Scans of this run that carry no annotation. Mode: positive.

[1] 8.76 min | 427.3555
S (over 30%): m/z 165.0939,185.1138,427.3521
M (5 to 30%): m/z 151.0730,185.1302,217.0195,232.9912,233.0106
W (up to 5%): m/z 139.1144,219.1442

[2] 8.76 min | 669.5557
S (over 30%): m/z 369.3552,669.5604
M (5 to 30%): m/z 651.6272
W (up to 5%): m/z 301.2244,367.3298

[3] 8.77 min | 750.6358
S (over 30%): m/z 397.3828,750.6284
W (up to 5%): m/z 147.1161,149.1332,301.2148,315.3018,319.2287,632.5395,715.5892,715.6047,732.6420,748.3080

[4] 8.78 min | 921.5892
S (over 30%): m/z 727.5621
M (5 to 30%): m/z 359.2225,727.4910,861.5699,921.5950
W (up to 5%): m/z 725.2794,726.5420,863.7181

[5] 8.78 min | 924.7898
S (over 30%): m/z 924.7893
M (5 to 30%): m/z 577.5147,603.5419,623.5031,625.5236,627.5327,907.7770
W (up to 5%): m/z 339.2981,575.5057,601.5151,651.5336,651.5624,730.5784,921.8607

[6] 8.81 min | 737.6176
S (over 30%): m/z 737.6200
M (5 to 30%): m/z 59.0650,178.9977,383.3659,384.3734,579.5305,702.5776,725.5421
W (up to 5%): m/z 59.0779,175.1460,275.2791,357.2006,431.2813,684.5851

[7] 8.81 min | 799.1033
S (over 30%): m/z 217.0178,411.0468,605.0742
M (5 to 30%): m/z 587.0560,799.1041
W (up to 5%): m/z 393.0347,781.0897

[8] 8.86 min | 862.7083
S (over 30%): m/z 862.7148
M (5 to 30%): m/z 575.5070,603.5286,606.4813,827.7038
W (up to 5%): m/z 547.4714,563.4910,565.5109,573.4856,589.5132,589.5437,605.4711,605.4898,802.5025

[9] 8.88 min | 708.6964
S (over 30%): m/z 409.3308,411.3464,435.3452,575.5011,603.5348,708.6961
M (5 to 30%): m/z 59.0638,547.4698,672.6215
W (up to 5%): m/z 263.2383,265.2552,408.0536,491.4101,691.5975

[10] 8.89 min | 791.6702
S (over 30%): m/z 184.0718,602.5142,606.5534,650.5363,713.5671,731.5845,761.5151,773.5533
M (5 to 30%): m/z 185.0699,563.4979,576.5364,606.5731,673.6492,773.6036

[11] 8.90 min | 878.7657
S (over 30%): m/z 579.5261,605.4774,605.5468
M (5 to 30%): m/z 293.2123,551.4995,577.5190,578.5203,604.5346,843.7083,861.7243
W (up to 5%): m/z 549.5042,577.4355,580.5332,603.5380

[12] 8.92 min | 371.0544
S (over 30%): m/z 116.9696,195.0361,267.0003,355.0698,371.0553
M (5 to 30%): m/z 73.0503,134.9781,250.9677,281.0517,310.9977,329.0083
W (up to 5%): m/z 184.8573,265.0211,268.9484

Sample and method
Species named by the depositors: Homo sapiens/Rattus norvegicus
Sample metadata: method: QTOF positive mode
Dataset: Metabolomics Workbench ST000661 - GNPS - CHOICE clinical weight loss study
